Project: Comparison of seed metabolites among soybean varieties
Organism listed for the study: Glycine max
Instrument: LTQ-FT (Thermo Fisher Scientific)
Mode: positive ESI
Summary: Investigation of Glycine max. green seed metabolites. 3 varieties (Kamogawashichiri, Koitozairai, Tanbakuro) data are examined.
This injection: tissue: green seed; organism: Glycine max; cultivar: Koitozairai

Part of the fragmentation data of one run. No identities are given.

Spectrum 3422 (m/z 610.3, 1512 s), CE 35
174.1 / 21
195.1 / 155
224.2 / 22
236.1 / 77
336.3 / 22
348.4 / 24
365.1 / 129
366.3 / 39
368.2 / 117
380.2 / 33
381.3 / 22
395.3 / 44
396.6 / 90
397.3 / 999
398.3 / 238
399.3 / 26
434.3 / 32
436.3 / 126
437.3 / 28
448.3 / 881
449.4 / 253
450.3 / 35
577.4 / 227
578.3 / 101
591.4 / 21
592.4 / 25

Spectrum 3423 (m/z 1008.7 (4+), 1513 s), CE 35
933.6 / 179
943.4 / 320
944.9 / 291
955.7 / 165
957.5 / 449
958.6 / 178
962.5 / 999
964.5 / 177
968.4 / 296
976.1 / 274
977.0 / 365
978.0 / 185
983.8 / 374
984.6 / 566
987.1 / 183
993.9 / 172
1075.3 / 170
1133.8 / 252
1138.7 / 170
1144.8 / 270
1158.1 / 178
1170.7 / 183
1201.3 / 380
1206.7 / 284
1210.3 / 229
1215.8 / 831
1216.9 / 490
1219.1 / 195
1245.1 / 186
1247.3 / 169
1249.5 / 252
1254.2 / 296
1263.0 / 368
1306.5 / 179
1311.8 / 509
1312.6 / 322

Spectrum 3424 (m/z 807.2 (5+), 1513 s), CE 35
765.2 / 31
778.5 / 24
787.4 / 52
793.1 / 26
935.0 / 21
937.4 / 25
947.6 / 25
952.1 / 23
960.7 / 34
966.8 / 33
968.8 / 23
972.0 / 118
972.8 / 169
976.2 / 195
977.0 / 135
979.6 / 30
980.6 / 66
983.6 / 34
984.4 / 999

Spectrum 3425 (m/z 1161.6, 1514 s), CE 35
405.2 / 172
423.4 / 999
439.4 / 666
457.1 / 188
525.6 / 94
581.6 / 239
615.5 / 314
671.4 / 59
736.9 / 48
737.5 / 59
753.1 / 64
810.4 / 64
818.6 / 220
957.7 / 86
982.6 / 74
999.2 / 95
1015.2 / 453
1066.0 / 125
1101.7 / 271
1103.0 / 427
1119.3 / 127

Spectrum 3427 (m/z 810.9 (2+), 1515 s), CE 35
308.3 / 29
421.3 / 24
439.3 / 23
666.1 / 162
667.2 / 34
671.1 / 29
680.1 / 692
681.1 / 96
722.8 / 184
727.7 / 54
728.6 / 27
736.6 / 999
737.6 / 206
788.1 / 157
789.1 / 56
792.8 / 26
793.6 / 60
794.4 / 25
994.4 / 61
995.5 / 37
1065.6 / 90
1066.5 / 46
1164.5 / 181
1165.6 / 114
1166.7 / 30
1221.6 / 86
1222.7 / 48

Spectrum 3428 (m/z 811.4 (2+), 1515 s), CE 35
308.2 / 38
456.4 / 23
665.9 / 95
666.6 / 96
680.1 / 554
681.1 / 101
722.7 / 150
727.8 / 65
736.6 / 999
737.6 / 194
738.5 / 22
788.2 / 142
789.1 / 54
793.2 / 70
794.1 / 53
994.5 / 42
995.6 / 26
1065.5 / 67
1066.4 / 40
1067.5 / 21
1164.7 / 180
1165.6 / 118
1166.7 / 49
1221.6 / 63
1222.7 / 58
1223.7 / 21

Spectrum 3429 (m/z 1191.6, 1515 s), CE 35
351.3 / 56
365.5 / 72
379.1 / 207
403.4 / 494
405.3 / 433
421.5 / 235
422.7 / 428
424.6 / 114
439.2 / 554
440.7 / 134
457.4 / 999
517.3 / 172
527.5 / 124
579.6 / 128
581.4 / 187
583.4 / 56
597.4 / 508
599.3 / 117
615.4 / 868
616.4 / 121
617.3 / 196
632.9 / 307
711.1 / 60
765.2 / 125
774.3 / 118
781.6 / 99
811.3 / 366
813.2 / 135
817.0 / 137
833.2 / 100
851.3 / 279
854.3 / 99
880.6 / 282
1050.9 / 90
1098.2 / 226
1137.5 / 160

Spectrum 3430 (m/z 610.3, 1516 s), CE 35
174.1 / 26
195.1 / 161
224.2 / 23
236.2 / 89
365.3 / 130
366.3 / 35
368.3 / 81
369.3 / 21
395.3 / 31
397.2 / 973
398.3 / 214
399.4 / 30
413.2 / 31
434.3 / 29
436.1 / 118
437.2 / 34
448.3 / 999
449.3 / 208
450.3 / 44
577.3 / 212
578.3 / 81
579.3 / 23
592.2 / 35

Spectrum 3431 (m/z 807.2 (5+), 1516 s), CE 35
787.4 / 77
788.2 / 27
905.3 / 54
937.5 / 22
947.4 / 81
959.7 / 28
962.1 / 25
965.0 / 21
966.2 / 32
970.2 / 36
971.9 / 103
972.7 / 136
973.4 / 27
976.2 / 331
977.0 / 99
979.7 / 21
980.7 / 59
981.3 / 32
983.7 / 88
984.3 / 999
985.6 / 31

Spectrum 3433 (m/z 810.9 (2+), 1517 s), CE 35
308.2 / 33
456.3 / 23
555.2 / 20
666.0 / 156
667.1 / 30
671.3 / 27
679.9 / 362
680.6 / 346
722.7 / 206
723.8 / 23
727.7 / 46
728.4 / 43
736.6 / 999
737.5 / 267
788.2 / 165
789.1 / 34
792.7 / 36
793.7 / 65
984.4 / 23
994.5 / 60
995.5 / 26
1065.5 / 94
1066.6 / 33
1164.6 / 186
1165.6 / 145
1166.7 / 42
1221.6 / 106
1222.6 / 58
1223.6 / 20
1358.9 / 20

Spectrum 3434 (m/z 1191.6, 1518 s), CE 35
351.7 / 142
379.0 / 285
405.5 / 329
421.3 / 144
422.5 / 307
439.2 / 872
457.3 / 380
463.4 / 191
519.6 / 125
553.1 / 172
570.8 / 106
579.4 / 749
581.4 / 111
583.1 / 214
596.8 / 186
597.5 / 383
600.8 / 172
609.4 / 162
615.4 / 999
651.0 / 201
685.1 / 212
692.8 / 151
749.8 / 168
773.4 / 266
810.5 / 215
811.2 / 305
813.2 / 146
817.6 / 331
822.6 / 138
852.6 / 137
972.8 / 245
993.0 / 229
1011.2 / 205
1091.8 / 147
1101.4 / 113
1103.9 / 111

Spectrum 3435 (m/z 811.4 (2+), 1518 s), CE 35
308.3 / 35
665.8 / 107
666.6 / 110
671.3 / 26
680.1 / 500
681.0 / 96
682.0 / 26
722.7 / 146
723.5 / 23
727.9 / 47
736.6 / 999
737.6 / 185
788.1 / 140
789.2 / 32
792.7 / 33
793.6 / 68
794.5 / 21
994.4 / 34
995.5 / 23
1065.5 / 82
1066.5 / 27
1164.5 / 161
1165.6 / 84
1166.6 / 38
1221.7 / 79
1222.6 / 58

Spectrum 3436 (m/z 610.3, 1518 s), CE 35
174.2 / 33
195.2 / 194
224.3 / 41
236.2 / 66
336.4 / 25
348.4 / 22
354.2 / 20
365.3 / 157
366.3 / 66
368.2 / 98
369.3 / 34
395.3 / 31
396.6 / 115
397.3 / 960
398.3 / 308
413.4 / 23
434.3 / 42
435.5 / 22
436.3 / 127
437.3 / 34
448.3 / 999
449.3 / 223
450.2 / 34
577.3 / 195
578.4 / 97
579.4 / 20
591.3 / 27
592.4 / 20

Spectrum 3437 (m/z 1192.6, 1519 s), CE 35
379.0 / 160
391.4 / 81
403.4 / 96
421.4 / 239
422.5 / 105
439.3 / 823
440.8 / 219
441.4 / 257
456.1 / 177
456.9 / 384
457.6 / 199
458.4 / 88
475.1 / 163
525.5 / 165
558.3 / 79
571.3 / 146
579.3 / 99
580.3 / 75
595.5 / 117
597.3 / 275
598.4 / 188
615.3 / 999
633.1 / 332
634.1 / 81
636.7 / 200
650.9 / 78
685.3 / 192
687.9 / 78
703.4 / 174
813.2 / 646
835.4 / 158
836.4 / 124
1011.2 / 193
1033.9 / 136
1041.3 / 123
1097.5 / 186

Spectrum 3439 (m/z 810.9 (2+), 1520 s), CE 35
308.3 / 30
665.8 / 92
666.6 / 107
671.3 / 25
680.1 / 592
681.1 / 127
714.5 / 22
722.3 / 76
723.2 / 61
727.8 / 67
728.6 / 35
736.7 / 999
737.6 / 229
788.2 / 192
789.2 / 40
792.8 / 36
793.6 / 73
794.4 / 28
994.5 / 52
995.5 / 23
1065.6 / 92
1066.6 / 34
1067.6 / 21
1164.6 / 209
1165.6 / 119
1166.7 / 47
1221.7 / 91
1222.7 / 56

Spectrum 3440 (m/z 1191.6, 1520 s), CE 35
361.3 / 171
381.3 / 145
383.3 / 91
393.5 / 115
406.3 / 97
411.4 / 205
421.3 / 114
423.3 / 316
439.6 / 370
440.7 / 76
457.3 / 374
512.5 / 88
523.5 / 68
553.4 / 111
579.4 / 93
581.4 / 81
597.4 / 392
598.6 / 72
615.4 / 999
616.2 / 166
633.2 / 659
664.4 / 79
685.4 / 323
701.9 / 110
813.1 / 145
817.5 / 134
835.4 / 392
853.4 / 194
859.4 / 130
944.9 / 85
962.1 / 123
1011.3 / 156
1085.5 / 123
1097.6 / 330
1101.6 / 144
1103.0 / 98

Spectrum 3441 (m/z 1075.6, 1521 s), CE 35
305.4 / 51
339.0 / 24
379.3 / 21
405.3 / 138
421.7 / 22
423.3 / 534
424.3 / 29
441.4 / 356
537.3 / 58
555.2 / 29
581.3 / 598
590.8 / 33
599.3 / 410
605.1 / 44
617.1 / 37
652.4 / 21
677.7 / 21
731.2 / 49
737.1 / 96
749.0 / 249
767.1 / 49
865.2 / 23
929.1 / 999

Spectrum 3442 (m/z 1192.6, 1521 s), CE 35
361.1 / 109
397.2 / 93
421.5 / 671
422.5 / 105
439.1 / 295
439.7 / 225
457.3 / 374
458.5 / 247
581.4 / 95
597.5 / 231
598.5 / 48
606.8 / 180
614.7 / 120
615.4 / 999
616.6 / 106
618.0 / 195
633.0 / 672
651.4 / 88
666.3 / 105
703.1 / 140
729.5 / 108
739.2 / 84
745.3 / 52
781.2 / 136
799.6 / 185
813.2 / 343
814.5 / 134
835.2 / 206
836.7 / 67
848.2 / 57
879.6 / 51
1046.4 / 112
1097.7 / 146
1098.6 / 57
1136.3 / 55
1155.0 / 62

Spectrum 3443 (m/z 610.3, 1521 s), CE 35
174.2 / 30
195.2 / 151
224.0 / 24
236.3 / 74
337.3 / 20
365.3 / 115
366.3 / 56
368.2 / 107
369.3 / 33
395.4 / 45
396.4 / 52
397.3 / 999
398.3 / 268
399.4 / 32
413.2 / 20
434.3 / 21
436.2 / 142
437.4 / 41
448.3 / 913
449.4 / 241
450.3 / 28
577.3 / 213
578.4 / 78
591.4 / 23
592.3 / 49
593.4 / 24

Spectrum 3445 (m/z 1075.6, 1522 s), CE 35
299.6 / 36
321.3 / 27
365.1 / 43
391.3 / 24
405.4 / 160
423.5 / 838
441.4 / 274
519.4 / 27
555.2 / 23
581.4 / 567
598.3 / 33
599.3 / 650
617.3 / 23
708.9 / 27
736.8 / 104
737.4 / 27
748.8 / 238
766.7 / 26
911.1 / 27
913.2 / 48
929.1 / 999

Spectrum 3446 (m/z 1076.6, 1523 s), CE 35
351.4 / 24
365.4 / 52
383.6 / 24
405.5 / 195
406.5 / 37
423.3 / 857
424.3 / 156
441.3 / 263
442.4 / 104
458.9 / 31
537.3 / 28
581.4 / 656
582.6 / 194
591.2 / 22
599.2 / 808
600.4 / 139
617.2 / 63
713.4 / 21
731.3 / 63
737.1 / 91
737.9 / 44
748.9 / 360
750.1 / 53
762.6 / 38
763.4 / 29
766.5 / 43
767.7 / 34
913.1 / 50
913.9 / 24
929.2 / 999
930.3 / 311

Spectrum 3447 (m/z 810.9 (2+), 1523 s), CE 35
308.3 / 29
665.8 / 93
666.5 / 113
667.1 / 44
680.1 / 644
681.1 / 97
722.4 / 107
723.1 / 72
727.7 / 46
736.6 / 999
737.6 / 172
788.2 / 195
789.2 / 35
793.0 / 39
793.7 / 76
994.5 / 61
1065.5 / 84
1066.5 / 55
1164.5 / 182
1165.6 / 121
1166.7 / 34
1221.6 / 63
1222.7 / 77
1223.7 / 22

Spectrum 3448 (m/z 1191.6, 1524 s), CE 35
365.5 / 86
376.2 / 173
377.0 / 78
421.6 / 430
422.6 / 105
423.4 / 288
439.4 / 741
457.3 / 104
561.4 / 228
581.4 / 112
596.9 / 170
597.5 / 999
608.9 / 191
614.1 / 401
615.4 / 316
632.6 / 170
653.8 / 103
763.2 / 373
810.6 / 302
816.9 / 153
833.1 / 261
835.3 / 840
888.6 / 877
892.9 / 795
929.2 / 266
1020.3 / 537
1036.4 / 294
1058.0 / 367
1058.9 / 421
1077.9 / 318
1078.7 / 70
1097.6 / 172
1101.5 / 375
1108.0 / 70
1137.3 / 178
1150.7 / 466

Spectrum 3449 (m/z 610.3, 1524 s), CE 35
174.1 / 25
195.1 / 156
196.2 / 22
224.1 / 37
236.2 / 64
348.3 / 37
365.2 / 119
366.3 / 56
367.6 / 31
368.3 / 95
369.3 / 24
380.6 / 22
395.3 / 26
396.4 / 74
397.3 / 994
398.3 / 207
399.4 / 40
434.3 / 35
436.2 / 131
437.2 / 29
448.2 / 999
449.2 / 266
450.3 / 47
576.7 / 25
577.4 / 215
578.3 / 80
579.3 / 22
592.2 / 49
593.4 / 21

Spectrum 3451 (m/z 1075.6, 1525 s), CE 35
323.2 / 65
335.5 / 22
405.2 / 202
411.4 / 41
423.0 / 83
423.6 / 934
439.5 / 23
441.3 / 234
449.1 / 22
512.9 / 39
555.0 / 58
563.8 / 23
579.1 / 27
581.3 / 813
589.2 / 22
590.7 / 41
599.3 / 700
600.0 / 33
600.8 / 27
617.1 / 60
709.1 / 47
731.4 / 87
736.7 / 97
737.3 / 50
748.9 / 306
762.6 / 31
766.9 / 65
797.0 / 22
895.1 / 56
899.3 / 31
911.2 / 22
913.1 / 39
929.2 / 999
1027.2 / 40
1029.1 / 35
1057.6 / 27

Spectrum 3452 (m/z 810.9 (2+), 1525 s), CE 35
308.3 / 33
439.4 / 22
666.2 / 225
667.2 / 54
679.9 / 406
680.6 / 370
681.6 / 44
722.7 / 200
723.5 / 51
727.5 / 41
728.4 / 31
736.6 / 999
737.6 / 202
780.6 / 24
788.1 / 189
789.3 / 38
793.5 / 59
994.5 / 44
1037.6 / 23
1065.6 / 91
1066.6 / 72
1164.6 / 199
1165.6 / 116
1166.7 / 36
1221.6 / 94
1222.5 / 72
1223.7 / 36

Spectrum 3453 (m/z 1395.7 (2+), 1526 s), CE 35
421.5 / 195
422.8 / 100
457.1 / 69
475.6 / 140
485.5 / 43
513.2 / 75
529.9 / 27
579.6 / 105
583.6 / 46
597.3 / 999
609.0 / 198
615.2 / 484
632.8 / 452
693.8 / 89
711.2 / 140
745.2 / 281
747.5 / 328
859.2 / 92
877.2 / 34
894.7 / 118
960.3 / 86
975.5 / 37
1071.1 / 75
1229.9 / 458
1232.0 / 108
1232.9 / 225
1314.0 / 379
1635.4 / 872
1651.5 / 72
1683.4 / 73

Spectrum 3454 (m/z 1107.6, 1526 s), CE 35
381.6 / 99
403.7 / 109
404.9 / 100
405.6 / 124
421.4 / 709
423.5 / 295
439.4 / 999
440.4 / 104
457.2 / 482
535.4 / 96
561.4 / 113
582.3 / 98
588.3 / 97
589.1 / 103
597.3 / 745
614.7 / 84
615.4 / 905
650.6 / 93
747.2 / 213
765.0 / 349
810.4 / 150
811.0 / 132
930.3 / 269
931.3 / 415
944.9 / 234
945.5 / 85
956.3 / 211
957.8 / 178
974.2 / 534
975.4 / 139
1023.1 / 101
1049.6 / 149
1051.8 / 148
1053.8 / 139
1071.6 / 85
1078.9 / 190

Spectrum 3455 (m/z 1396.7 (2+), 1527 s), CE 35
403.5 / 160
420.4 / 116
421.7 / 240
439.3 / 326
440.2 / 110
445.7 / 432
457.7 / 194
561.6 / 292
579.3 / 589
597.5 / 488
598.5 / 287
615.3 / 999
619.3 / 184
633.3 / 435
651.2 / 139
813.1 / 505
877.2 / 245
892.4 / 154
894.7 / 115
903.5 / 202
911.4 / 104
921.3 / 141
938.6 / 182
974.9 / 217
976.2 / 299
1053.4 / 173
1107.3 / 112
1233.2 / 665
1234.2 / 111
1307.2 / 188
1314.0 / 983
1314.8 / 170
1317.6 / 155
1620.0 / 115
1652.2 / 157
1816.1 / 398

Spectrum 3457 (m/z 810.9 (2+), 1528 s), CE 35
308.3 / 46
538.5 / 40
665.9 / 170
666.5 / 135
667.1 / 37
671.0 / 24
680.1 / 875
681.0 / 130
681.7 / 57
682.8 / 21
722.6 / 219
723.7 / 52
728.1 / 66
736.4 / 821
737.1 / 999
780.4 / 33
788.1 / 246
789.1 / 88
793.2 / 113
794.1 / 70
994.4 / 57
995.5 / 41
1065.6 / 152
1066.6 / 75
1067.5 / 23
1164.5 / 272
1165.6 / 193
1166.5 / 51
1181.7 / 21
1221.6 / 121
1222.7 / 116
1223.6 / 44

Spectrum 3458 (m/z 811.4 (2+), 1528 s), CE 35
308.2 / 52
421.2 / 26
439.1 / 43
456.2 / 50
538.3 / 23
666.1 / 246
667.0 / 100
671.4 / 49
680.1 / 805
681.0 / 222
682.2 / 36
722.6 / 172
723.4 / 44
727.8 / 97
728.7 / 38
736.4 / 884
737.1 / 999
738.0 / 150
780.7 / 25
787.9 / 156
788.6 / 170
789.7 / 26
792.8 / 43
793.7 / 82
794.6 / 27
994.5 / 45
995.5 / 32
1065.6 / 102
1066.5 / 82
1164.6 / 294
1165.6 / 193
1166.6 / 81
1221.6 / 125
1222.7 / 86
1223.7 / 30
1358.8 / 27

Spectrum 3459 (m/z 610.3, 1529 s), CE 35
174.2 / 32
195.2 / 152
224.1 / 38
236.2 / 73
336.3 / 22
337.3 / 22
348.4 / 24
365.3 / 108
366.3 / 44
368.3 / 105
369.3 / 21
395.4 / 43
397.2 / 999
398.3 / 266
399.4 / 35
413.1 / 27
434.2 / 29
436.3 / 112
448.3 / 839
449.3 / 194
450.3 / 71
577.4 / 201
578.4 / 60
591.4 / 22
592.4 / 24
593.3 / 32

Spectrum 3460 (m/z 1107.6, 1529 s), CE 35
421.5 / 248
439.4 / 257
457.4 / 270
531.5 / 92
561.4 / 64
579.4 / 185
589.4 / 92
597.4 / 216
599.2 / 62
615.1 / 344
616.5 / 75
633.4 / 53
669.2 / 57
711.6 / 71
765.2 / 117
902.5 / 61
930.2 / 254
931.1 / 442
932.8 / 119
944.9 / 80
945.7 / 59
956.2 / 330
957.3 / 567
958.3 / 101
974.1 / 999
975.1 / 493
976.2 / 110
994.6 / 60
1009.1 / 55
1046.6 / 111
1052.2 / 74
1060.8 / 65
1062.9 / 72
1087.2 / 136
1088.2 / 57
1089.3 / 68

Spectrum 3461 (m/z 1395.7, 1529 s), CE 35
439.5 / 342
485.6 / 223
523.3 / 222
579.3 / 886
597.4 / 503
615.3 / 93
625.4 / 246
633.2 / 663
728.6 / 106
876.9 / 313
895.0 / 166
1057.0 / 237
1101.7 / 301
1113.2 / 224
1156.9 / 58
1230.9 / 288
1246.9 / 72
1313.8 / 999
1334.7 / 889
1375.7 / 131

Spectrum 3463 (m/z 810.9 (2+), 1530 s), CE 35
308.3 / 65
421.2 / 28
456.3 / 44
538.3 / 37
609.3 / 27
657.3 / 34
658.1 / 29
665.9 / 253
666.7 / 132
671.2 / 30
672.1 / 28
680.1 / 999
681.0 / 251
722.5 / 158
723.1 / 141
724.2 / 29
727.7 / 75
736.4 / 868
737.1 / 957
738.1 / 108
788.1 / 326
789.0 / 77
793.3 / 117
794.1 / 66
994.6 / 73
995.6 / 35
1037.6 / 27
1065.5 / 154
1066.4 / 85
1136.7 / 38
1164.6 / 306
1165.6 / 229
1166.6 / 89
1221.6 / 141
1222.7 / 88
1223.7 / 33

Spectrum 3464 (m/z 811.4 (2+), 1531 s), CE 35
308.2 / 68
439.3 / 35
538.5 / 46
555.5 / 24
626.5 / 22
666.1 / 218
667.1 / 41
680.1 / 897
681.2 / 136
682.2 / 29
722.7 / 273
723.6 / 62
727.7 / 62
728.7 / 80
736.4 / 912
737.1 / 999
738.0 / 153
764.1 / 22
779.7 / 23
780.5 / 27
788.1 / 265
789.1 / 44
793.4 / 110
794.4 / 34
994.5 / 109
995.6 / 29
1065.6 / 114
1066.5 / 67
1067.6 / 51
1164.6 / 299
1165.6 / 166
1166.6 / 57
1182.6 / 23
1221.6 / 140
1222.5 / 82
1223.7 / 49

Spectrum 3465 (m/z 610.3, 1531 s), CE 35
174.1 / 32
195.1 / 160
196.1 / 28
224.2 / 22
236.1 / 81
348.3 / 30
365.2 / 119
366.3 / 55
368.2 / 108
369.4 / 21
395.3 / 27
396.5 / 92
397.2 / 869
398.3 / 246
399.3 / 37
413.2 / 21
434.4 / 32
436.1 / 122
437.3 / 30
448.3 / 999
449.3 / 225
450.4 / 31
577.4 / 231
578.4 / 83
579.3 / 24
592.4 / 34

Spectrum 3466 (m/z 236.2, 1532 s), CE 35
86.1 / 999
87.1 / 64

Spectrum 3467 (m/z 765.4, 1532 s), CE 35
241.2 / 55
247.1 / 135
279.7 / 50
283.3 / 67
285.2 / 81
297.2 / 54
307.4 / 70
325.2 / 371
334.2 / 38
342.2 / 41
343.4 / 547
361.0 / 287
379.0 / 586
379.7 / 96
408.1 / 39
408.9 / 256
419.3 / 45
462.4 / 67
523.3 / 530
540.8 / 815
549.6 / 38
559.4 / 51
567.3 / 79
570.4 / 71
584.8 / 84
585.5 / 40
588.6 / 76
603.1 / 62
613.4 / 115
630.9 / 66
631.7 / 72
644.8 / 46
667.8 / 72
729.2 / 390
746.2 / 68
747.2 / 999

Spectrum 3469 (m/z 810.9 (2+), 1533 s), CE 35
308.2 / 45
456.3 / 25
538.4 / 38
664.4 / 21
666.1 / 199
667.1 / 30
671.7 / 20
680.1 / 556
681.0 / 129
722.7 / 166
723.6 / 64
727.7 / 52
736.6 / 999
737.6 / 236
788.1 / 133
788.9 / 48
793.7 / 74
794.7 / 24
994.5 / 39
995.5 / 25
1065.6 / 106
1066.5 / 36
1164.6 / 178
1165.6 / 107
1166.7 / 33
1221.6 / 83
1222.7 / 56
1223.7 / 21
